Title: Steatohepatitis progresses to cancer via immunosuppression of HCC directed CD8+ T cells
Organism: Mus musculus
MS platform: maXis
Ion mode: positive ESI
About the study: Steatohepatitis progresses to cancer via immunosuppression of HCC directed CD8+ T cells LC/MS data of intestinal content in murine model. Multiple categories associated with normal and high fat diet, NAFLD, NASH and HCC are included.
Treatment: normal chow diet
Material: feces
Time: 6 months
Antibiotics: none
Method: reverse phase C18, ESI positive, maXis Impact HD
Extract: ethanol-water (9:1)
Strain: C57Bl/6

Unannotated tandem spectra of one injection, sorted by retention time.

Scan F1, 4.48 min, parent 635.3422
mz | 635.3478 | 633.3476 | 589.2979 | 511.2655 | 510.2665 | 465.2284 | 464.2207 | 406.2096 | 392.1964 | 388.1941 | 387.1904 | 358.1572 | 299.1314 | 297.1248
Abundance | 78 | 12 | 27 | 17 | 27 | 23 | 35 | 15 | 11 | 20 | 100 | 16 | 16 | 12

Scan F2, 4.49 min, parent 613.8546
mz | 613.8632 | 593.3164 | 591.2705 | 528.2676 | 460.3128 | 429.2001 | 353.2556 | 345.2251 | 316.1089 | 283.1362 | 232.1387 | 226.1139 | 162.0897 | 137.0592
Abundance | 100 | 24 | 23 | 31 | 23 | 24 | 24 | 29 | 60 | 26 | 32 | 23 | 27 | 27

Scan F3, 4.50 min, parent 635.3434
mz | 635.3436 | 603.2803 | 593.3160 | 589.2940 | 511.2669 | 510.2593 | 466.2264 | 465.2227 | 464.2223 | 388.1948 | 387.1933 | 358.1478 | 357.1421 | 339.1301
Abundance | 73 | 31 | 17 | 41 | 22 | 28 | 21 | 42 | 20 | 30 | 100 | 25 | 25 | 24

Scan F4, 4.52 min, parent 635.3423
mz | 635.3472 | 633.4038 | 633.3569 | 589.3046 | 510.2637 | 466.2292 | 465.2215 | 464.2191 | 388.1891 | 387.1883 | 371.1552 | 358.1479 | 339.1351 | 299.1387
Abundance | 83 | 22 | 27 | 43 | 35 | 29 | 23 | 54 | 37 | 100 | 24 | 26 | 37 | 29

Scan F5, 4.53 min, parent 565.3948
mz | 565.3960 | 563.3350 | 562.2926 | 544.2899 | 543.1840 | 528.3131 | 525.1753 | 515.2351 | 494.3391 | 353.1085 | 334.8141 | 209.1323 | 178.0142 | 123.1173
Abundance | 100 | 16 | 9 | 7 | 10 | 7 | 9 | 6 | 8 | 6 | 6 | 7 | 9 | 7

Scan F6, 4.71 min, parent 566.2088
mz | 546.1909 | 545.1982 | 544.2012 | 543.1906 | 526.1832 | 525.1824 | 463.2420 | 446.2274 | 445.2264 | 428.2228 | 427.2099 | 410.2138 | 371.2542 | 353.2428
Abundance | 7 | 9 | 18 | 100 | 6 | 22 | 9 | 9 | 48 | 11 | 18 | 6 | 7 | 8

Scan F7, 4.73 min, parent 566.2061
mz | 564.4122 | 564.3237 | 544.1927 | 543.1919 | 525.1801 | 463.2364 | 446.2283 | 445.2232 | 428.2120 | 427.2175 | 409.2061 | 373.2707 | 371.2673 | 353.2417
Abundance | 7 | 8 | 29 | 100 | 16 | 17 | 15 | 50 | 6 | 35 | 18 | 8 | 10 | 12

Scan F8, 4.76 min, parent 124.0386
mz | 124.0884 | 124.0376 | 123.0540
Abundance | 12 | 100 | 21

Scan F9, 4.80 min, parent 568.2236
mz | 546.2149 | 545.2090 | 543.1939 | 528.2030 | 527.1970 | 509.1891 | 465.2512 | 448.2466 | 447.2409 | 430.2333 | 429.2300 | 412.2236 | 411.2201 | 393.2075
Abundance | 16 | 100 | 9 | 17 | 52 | 6 | 9 | 12 | 19 | 8 | 33 | 13 | 39 | 21

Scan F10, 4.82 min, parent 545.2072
mz | 545.2051 | 543.1699 | 542.1751 | 528.2067 | 527.2072 | 465.2589 | 448.2428 | 447.2437 | 430.2256 | 429.2365 | 411.2159 | 409.1870 | 393.1922 | 300.7726
Abundance | 100 | 18 | 9 | 14 | 57 | 16 | 11 | 15 | 13 | 16 | 40 | 10 | 9 | 11

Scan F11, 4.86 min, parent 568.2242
mz | 547.2100 | 546.2125 | 545.2075 | 528.1979 | 527.1998 | 509.1884 | 465.2493 | 448.2481 | 447.2413 | 429.2288 | 412.2220 | 411.2195 | 393.2090 | 355.2598
Abundance | 7 | 17 | 100 | 11 | 56 | 8 | 8 | 6 | 25 | 21 | 8 | 40 | 13 | 7

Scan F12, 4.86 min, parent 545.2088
mz | 545.2073 | 527.2023 | 507.5027 | 478.2117 | 465.2465 | 448.2476 | 447.2400 | 427.1909 | 411.2163 | 409.1792 | 393.2002 | 374.2803 | 356.2656 | 355.2641
Abundance | 100 | 40 | 14 | 14 | 14 | 22 | 30 | 28 | 20 | 16 | 20 | 16 | 25 | 26

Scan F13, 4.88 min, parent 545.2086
mz | 545.2076 | 542.3054 | 528.1979 | 527.1956 | 509.1993 | 447.2365 | 430.3039 | 429.2987 | 429.2318 | 411.2891 | 411.2223 | 393.2059 | 355.2630 | 300.2791
Abundance | 100 | 16 | 23 | 73 | 25 | 15 | 58 | 82 | 25 | 16 | 27 | 14 | 45 | 21

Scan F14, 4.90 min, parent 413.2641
mz | 413.2668 | 410.9035 | 397.3046 | 396.2165 | 395.2885 | 392.7215 | 353.1913 | 348.1858 | 333.1315 | 312.2347 | 297.1186 | 263.1351 | 242.2444 | 129.1017
Abundance | 100 | 6 | 10 | 6 | 9 | 5 | 6 | 7 | 5 | 5 | 6 | 5 | 5 | 6

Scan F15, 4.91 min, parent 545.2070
mz | 545.2053 | 542.3552 | 529.1964 | 527.1943 | 447.2395 | 431.2990 | 430.3004 | 429.3008 | 412.2234 | 411.2872 | 411.2151 | 409.1803 | 356.2651 | 355.2662
Abundance | 75 | 13 | 14 | 54 | 26 | 15 | 25 | 100 | 17 | 15 | 44 | 22 | 12 | 14

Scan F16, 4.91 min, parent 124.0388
mz | 124.0385 | 113.9628
Abundance | 100 | 3

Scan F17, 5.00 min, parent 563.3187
mz | 563.3219 | 561.3245 | 545.2163 | 527.1998 | 524.3433 | 507.3458 | 447.2378 | 429.2252 | 411.2224 | 405.2820 | 393.2059 | 373.2724 | 120.0866 | 86.0963
Abundance | 100 | 22 | 27 | 32 | 9 | 9 | 9 | 33 | 44 | 9 | 16 | 9 | 9 | 11

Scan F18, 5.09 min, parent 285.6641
mz | 274.1563 | 272.1543 | 271.1200 | 269.1529 | 269.0988 | 263.1469 | 261.1471 | 260.1438 | 251.1402 | 242.1347 | 233.1292 | 224.1247 | 215.1175 | 206.1104
Abundance | 10 | 100 | 14 | 18 | 11 | 13 | 14 | 61 | 59 | 45 | 60 | 75 | 53 | 24

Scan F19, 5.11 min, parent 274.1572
mz | 272.1475 | 260.1471 | 251.1403 | 242.1355 | 215.8043 | 215.1167 | 198.0464 | 192.0873 | 177.0731 | 176.0866 | 145.0766 | 138.1332 | 131.9743 | 81.0695
Abundance | 70 | 46 | 89 | 77 | 37 | 100 | 37 | 33 | 35 | 48 | 35 | 31 | 55 | 32

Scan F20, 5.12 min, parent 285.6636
mz | 274.1506 | 272.1541 | 263.1479 | 260.1425 | 251.1397 | 251.0976 | 243.1339 | 242.1337 | 234.1276 | 233.1272 | 224.1224 | 215.1167 | 206.1114 | 196.1064
Abundance | 17 | 76 | 40 | 66 | 100 | 17 | 13 | 60 | 13 | 76 | 92 | 38 | 25 | 15

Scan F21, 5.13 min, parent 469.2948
mz | 466.2564 | 465.2495 | 458.2887 | 457.7845 | 448.7801 | 447.2410 | 429.2298 | 428.2702 | 419.2635 | 412.2227 | 411.2179 | 410.2557 | 401.2505 | 355.2608
Abundance | 26 | 84 | 27 | 62 | 23 | 100 | 62 | 29 | 77 | 24 | 29 | 42 | 23 | 40

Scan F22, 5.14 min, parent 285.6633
mz | 272.1555 | 269.0988 | 263.1455 | 261.1494 | 260.1410 | 254.1463 | 251.1395 | 242.1345 | 233.1294 | 224.1229 | 215.1196 | 206.1131 | 200.1189 | 187.1042
Abundance | 54 | 14 | 24 | 21 | 52 | 16 | 100 | 65 | 75 | 88 | 74 | 14 | 13 | 13

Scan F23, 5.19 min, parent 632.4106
mz | 632.4142 | 623.9108 | 466.2543 | 465.2556 | 448.2543 | 447.2353 | 431.2744 | 429.2326 | 374.2834 | 373.2741 | 355.2627 | 299.1386 | 199.1430 | 159.1159
Abundance | 100 | 20 | 35 | 55 | 20 | 39 | 21 | 53 | 19 | 93 | 94 | 23 | 19 | 44

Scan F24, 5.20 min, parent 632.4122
mz | 632.4175 | 630.4106 | 481.2324 | 465.2501 | 463.2337 | 447.2439 | 445.2255 | 431.2752 | 427.2069 | 373.2717 | 356.2663 | 355.2602 | 337.2563 | 159.1128
Abundance | 63 | 17 | 14 | 66 | 13 | 53 | 15 | 14 | 20 | 76 | 26 | 100 | 18 | 19

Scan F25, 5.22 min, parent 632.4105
mz | 632.4102 | 630.9000 | 630.3959 | 629.3901 | 481.2443 | 463.2385 | 447.2381 | 445.2249 | 427.2152 | 426.2527 | 373.2737 | 356.2642 | 355.2626 | 353.2477
Abundance | 32 | 60 | 81 | 29 | 69 | 53 | 26 | 93 | 32 | 44 | 88 | 27 | 100 | 25

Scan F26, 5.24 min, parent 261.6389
mz | 260.1142 | 259.1360 | 250.1309 | 243.1690 | 241.1248 | 239.1770 | 232.1209 | 231.1009 | 230.1632 | 223.1164 | 214.1086 | 205.1020 | 205.0826 | 178.0721
Abundance | 5 | 20 | 82 | 4 | 100 | 6 | 49 | 5 | 5 | 25 | 15 | 8 | 5 | 4

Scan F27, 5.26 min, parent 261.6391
mz | 259.1346 | 255.7980 | 250.1270 | 243.1393 | 241.1277 | 232.1200 | 225.1082 | 223.1180 | 214.1118 | 207.0766 | 203.0763 | 193.0316 | 164.0853 | 139.1154
Abundance | 8 | 4 | 29 | 6 | 100 | 28 | 5 | 5 | 7 | 5 | 4 | 4 | 5 | 4

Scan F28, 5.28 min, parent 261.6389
mz | 252.1362 | 250.1313 | 241.1266 | 232.2958 | 232.1196 | 223.1154 | 217.0783 | 215.1185 | 214.1095 | 183.1207 | 174.1094 | 157.1053 | 155.0809 | 143.0598
Abundance | 13 | 47 | 100 | 17 | 95 | 50 | 22 | 11 | 35 | 12 | 12 | 11 | 12 | 12

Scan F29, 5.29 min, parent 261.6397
mz | 259.1245 | 250.1307 | 241.1257 | 232.1218 | 223.1151 | 214.1129 | 208.1089 | 205.0852 | 199.0683 | 184.0944 | 176.0827 | 171.1199 | 154.0731 | 128.0614
Abundance | 31 | 35 | 100 | 55 | 58 | 27 | 13 | 21 | 13 | 13 | 13 | 13 | 13 | 15

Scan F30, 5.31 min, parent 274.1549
mz | 274.1553 | 272.1499 | 268.0298 | 263.1481 | 260.1500 | 242.1349 | 235.0967 | 233.1270 | 224.1272 | 215.1191 | 196.0942 | 170.0802 | 159.1158 | 146.0865
Abundance | 26 | 28 | 23 | 65 | 37 | 93 | 30 | 100 | 77 | 27 | 35 | 27 | 24 | 22

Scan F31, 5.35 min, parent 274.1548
mz | 272.2511 | 272.1500 | 263.1467 | 260.1407 | 259.0961 | 255.1580 | 251.1008 | 242.1347 | 233.1323 | 224.1170 | 215.1161 | 195.1343 | 192.1178 | 177.1613
Abundance | 48 | 38 | 87 | 100 | 29 | 26 | 24 | 36 | 99 | 74 | 24 | 28 | 24 | 34

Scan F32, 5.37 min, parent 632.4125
mz | 632.4135 | 623.4056 | 465.2538 | 448.2420 | 447.2374 | 446.2775 | 429.2263 | 411.2172 | 391.2816 | 373.2706 | 356.2465 | 355.2642 | 161.1307 | 159.1128
Abundance | 100 | 5 | 8 | 5 | 25 | 4 | 13 | 5 | 3 | 8 | 3 | 14 | 6 | 4

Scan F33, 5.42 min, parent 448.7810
mz | 448.7816 | 447.2412 | 446.7762 | 446.2832 | 437.2758 | 436.2710 | 431.2399 | 430.2376 | 429.2259 | 428.2648 | 427.2560 | 356.2642 | 355.2668 | 177.1250
Abundance | 12 | 94 | 47 | 100 | 37 | 19 | 12 | 11 | 29 | 23 | 15 | 13 | 29 | 11

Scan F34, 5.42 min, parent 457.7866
mz | 456.2788 | 455.2932 | 445.2067 | 439.3216 | 427.1916 | 421.3106 | 418.2333 | 337.1736 | 217.1564 | 203.1778 | 187.1447 | 175.1519 | 161.1282 | 133.1004
Abundance | 59 | 78 | 64 | 68 | 58 | 80 | 62 | 77 | 82 | 100 | 59 | 77 | 64 | 67

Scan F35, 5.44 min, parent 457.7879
mz | 455.3012 | 445.1958 | 439.3232 | 337.1656 | 315.2337 | 249.1567 | 213.1620 | 205.1601 | 185.1304 | 161.1285 | 161.0934 | 135.1170 | 133.0987 | 114.0662
Abundance | 45 | 46 | 89 | 84 | 53 | 54 | 47 | 83 | 52 | 67 | 50 | 46 | 43 | 100

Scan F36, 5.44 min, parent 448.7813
mz | 447.2432 | 446.7814 | 446.2766 | 438.0294 | 437.2723 | 429.2408 | 411.2222 | 410.2521 | 356.2661 | 355.2758 | 272.2028 | 211.1458 | 163.1522 | 159.1198
Abundance | 80 | 24 | 100 | 10 | 24 | 13 | 18 | 12 | 16 | 13 | 10 | 11 | 12 | 15

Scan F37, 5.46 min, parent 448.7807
mz | 447.2428 | 446.7810 | 446.2743 | 445.2759 | 437.4731 | 437.2740 | 429.2309 | 411.2982 | 411.2152 | 410.7613 | 355.2601 | 271.2088 | 161.1297 | 121.1021
Abundance | 63 | 27 | 100 | 17 | 15 | 25 | 28 | 17 | 24 | 16 | 15 | 25 | 20 | 15

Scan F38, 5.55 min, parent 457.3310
mz | 457.3364 | 455.3155 | 455.2498 | 440.3242 | 439.3529 | 439.3167 | 422.3144 | 404.2122 | 207.1737 | 189.1631 | 187.1460 | 173.1324 | 121.0985 | 91.0608
Abundance | 61 | 31 | 22 | 42 | 37 | 100 | 24 | 24 | 34 | 42 | 51 | 25 | 26 | 24

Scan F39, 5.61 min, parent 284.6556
mz | 271.1442 | 263.1363 | 259.1380 | 253.1349 | 252.8407 | 250.1307 | 241.1282 | 232.1186 | 223.1133 | 215.1099 | 214.1108 | 205.1092 | 205.0656 | 186.1023
Abundance | 35 | 8 | 15 | 34 | 10 | 27 | 100 | 76 | 31 | 9 | 28 | 16 | 9 | 10

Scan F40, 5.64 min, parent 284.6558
mz | 282.1523 | 271.1482 | 264.0737 | 262.1441 | 253.1362 | 250.1272 | 241.1260 | 232.1201 | 231.1155 | 223.1159 | 214.1093 | 205.1091 | 204.1131 | 199.1133
Abundance | 17 | 31 | 14 | 17 | 100 | 33 | 34 | 77 | 14 | 60 | 14 | 22 | 14 | 18

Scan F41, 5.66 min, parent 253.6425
mz | 251.1418 | 250.1313 | 245.1426 | 242.1331 | 241.1361 | 233.1325 | 225.1417 | 224.1245 | 206.8596 | 206.1134 | 176.0774 | 170.0821 | 169.0710 | 153.0744
Abundance | 69 | 48 | 37 | 51 | 44 | 50 | 49 | 100 | 35 | 53 | 33 | 43 | 40 | 32

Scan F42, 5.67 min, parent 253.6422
mz | 251.1324 | 242.1315 | 233.1271 | 224.1223 | 217.1183 | 216.1209 | 215.1435 | 215.1174 | 206.1093 | 189.0817 | 164.0827 | 157.0659 | 143.0910 | 107.0833
Abundance | 42 | 69 | 100 | 70 | 23 | 24 | 29 | 44 | 35 | 23 | 25 | 38 | 25 | 39

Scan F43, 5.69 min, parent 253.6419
mz | 245.1445 | 242.1339 | 233.1276 | 224.1251 | 206.1107 | 184.0987 | 177.0831 | 166.0550 | 163.0899 | 145.0963 | 134.1129 | 133.9946 | 133.0976 | 83.0824
Abundance | 16 | 59 | 31 | 100 | 14 | 19 | 15 | 15 | 19 | 18 | 15 | 16 | 21 | 13

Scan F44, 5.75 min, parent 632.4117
mz | 632.4120 | 623.9090 | 623.4082 | 483.2592 | 466.2553 | 465.2502 | 447.2393 | 429.2307 | 428.2679 | 411.2209 | 393.2103 | 373.2710 | 356.2662 | 355.2610
Abundance | 68 | 16 | 21 | 9 | 14 | 57 | 38 | 20 | 9 | 14 | 11 | 37 | 27 | 100

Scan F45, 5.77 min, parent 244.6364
mz | 242.1338 | 239.1776 | 234.1300 | 233.1290 | 228.8661 | 225.1174 | 224.1224 | 215.1188 | 206.1112 | 197.1030 | 190.1031 | 187.1010 | 183.1175 | 177.0846
Abundance | 100 | 4 | 5 | 67 | 4 | 5 | 26 | 15 | 14 | 4 | 3 | 7 | 5 | 7

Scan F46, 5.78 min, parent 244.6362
mz | 242.1325 | 234.1346 | 233.1288 | 225.1670 | 225.1244 | 224.1230 | 215.1178 | 206.1137 | 199.1482 | 196.0910 | 191.0967 | 170.0782 | 145.1024 | 107.0878
Abundance | 91 | 5 | 100 | 5 | 7 | 51 | 19 | 22 | 4 | 5 | 8 | 5 | 4 | 4

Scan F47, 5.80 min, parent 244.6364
mz | 243.1319 | 242.1339 | 234.1277 | 233.1278 | 226.1146 | 224.1237 | 215.1205 | 206.1134 | 191.0947 | 190.0907 | 183.0827 | 176.0811 | 175.7900 | 170.0755
Abundance | 3 | 99 | 3 | 100 | 4 | 45 | 6 | 4 | 4 | 5 | 5 | 4 | 4 | 4

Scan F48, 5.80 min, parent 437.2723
mz | 428.2604 | 409.2326 | 409.1796 | 407.1689 | 405.1535 | 401.2400 | 400.2355 | 373.2685 | 356.2697 | 355.2612 | 245.1539 | 237.1629 | 204.1711 | 119.0847
Abundance | 20 | 16 | 48 | 18 | 23 | 25 | 27 | 25 | 27 | 100 | 23 | 17 | 17 | 20

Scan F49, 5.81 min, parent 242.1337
mz | 242.1309 | 236.9156 | 233.1270 | 224.1229 | 215.1132 | 206.1103 | 196.0982 | 193.0403 | 192.0689 | 183.0823 | 179.0802 | 170.0761 | 162.0256 | 161.1005
Abundance | 82 | 9 | 100 | 68 | 19 | 21 | 9 | 10 | 9 | 14 | 9 | 13 | 8 | 15

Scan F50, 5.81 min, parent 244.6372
mz | 242.1341 | 235.1255 | 233.2670 | 233.1291 | 224.1230 | 215.1178 | 186.0920 | 177.0853 | 139.0135
Abundance | 100 | 2 | 2 | 71 | 30 | 9 | 2 | 4 | 2

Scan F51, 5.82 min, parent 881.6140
mz | 881.6082 | 473.3303 | 470.3508 | 465.2514 | 427.3229 | 391.2883 | 374.2766 | 373.2725 | 356.2632 | 355.2627 | 245.1502 | 213.1590 | 199.1486 | 173.1319
Abundance | 6 | 6 | 6 | 4 | 4 | 9 | 13 | 80 | 24 | 100 | 4 | 5 | 5 | 5

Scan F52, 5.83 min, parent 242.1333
mz | 242.1346 | 233.1289 | 224.1261 | 217.0762 | 215.1168 | 196.0953 | 184.0930 | 176.0775 | 174.1331 | 174.0824 | 173.1293 | 169.0654 | 157.0204 | 93.0743
Abundance | 78 | 100 | 41 | 17 | 31 | 9 | 14 | 9 | 8 | 7 | 7 | 8 | 7 | 7

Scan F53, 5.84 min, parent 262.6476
mz | 251.1403 | 242.1345 | 239.1793 | 233.1268 | 224.1238 | 215.1134 | 211.1274 | 206.1080 | 201.1036 | 200.0977 | 166.0763 | 143.0876 | 107.0846 | 81.0725
Abundance | 17 | 100 | 6 | 43 | 75 | 6 | 8 | 8 | 5 | 6 | 7 | 6 | 5 | 5

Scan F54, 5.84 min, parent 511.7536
mz | 501.7329 | 501.2526 | 500.7449 | 500.2484 | 491.2442 | 481.0862 | 373.2654 | 355.2585 | 280.0654 | 279.0392 | 219.0185 | 215.1731 | 145.1011 | 121.0986
Abundance | 8 | 18 | 39 | 100 | 14 | 23 | 9 | 10 | 8 | 15 | 12 | 8 | 11 | 9

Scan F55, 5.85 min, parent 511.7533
mz | 501.2493 | 500.7458 | 500.2461 | 491.2454 | 481.0863 | 425.0957 | 373.2738 | 335.0292 | 280.0690 | 279.0387 | 261.0261 | 219.0178 | 203.1783 | 85.0288
Abundance | 15 | 52 | 100 | 13 | 16 | 11 | 7 | 6 | 6 | 18 | 6 | 7 | 6 | 8

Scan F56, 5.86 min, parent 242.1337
mz | 242.1306 | 235.0293 | 233.1314 | 224.1267 | 221.0672 | 215.0982 | 203.0977 | 194.1113 | 187.0893 | 182.0989 | 176.0784 | 147.1168 | 144.0952 | 83.0886
Abundance | 100 | 12 | 57 | 52 | 12 | 13 | 13 | 17 | 12 | 16 | 12 | 11 | 12 | 16

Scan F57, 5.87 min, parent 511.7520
mz | 501.7560 | 501.2521 | 500.7470 | 500.2449 | 500.1933 | 491.7455 | 491.2434 | 481.0886 | 425.0958 | 355.2677 | 279.0363 | 261.0254 | 161.1336 | 135.1173
Abundance | 6 | 9 | 38 | 100 | 5 | 6 | 18 | 16 | 11 | 5 | 7 | 6 | 5 | 5

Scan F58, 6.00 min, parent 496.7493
mz | 494.3340 | 487.7414 | 486.2343 | 485.7384 | 485.2408 | 477.2436 | 476.7393 | 476.2368 | 451.0697 | 412.2064 | 305.0182 | 249.0279 | 175.1484 | 119.0835
Abundance | 8 | 7 | 12 | 49 | 100 | 8 | 8 | 9 | 8 | 7 | 8 | 13 | 7 | 6

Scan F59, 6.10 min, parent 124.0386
mz | 124.0390 | 84.9587
Abundance | 100 | 5

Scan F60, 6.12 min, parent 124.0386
mz | 124.0888 | 124.0384 | 124.0128 | 123.0533
Abundance | 12 | 100 | 3 | 16
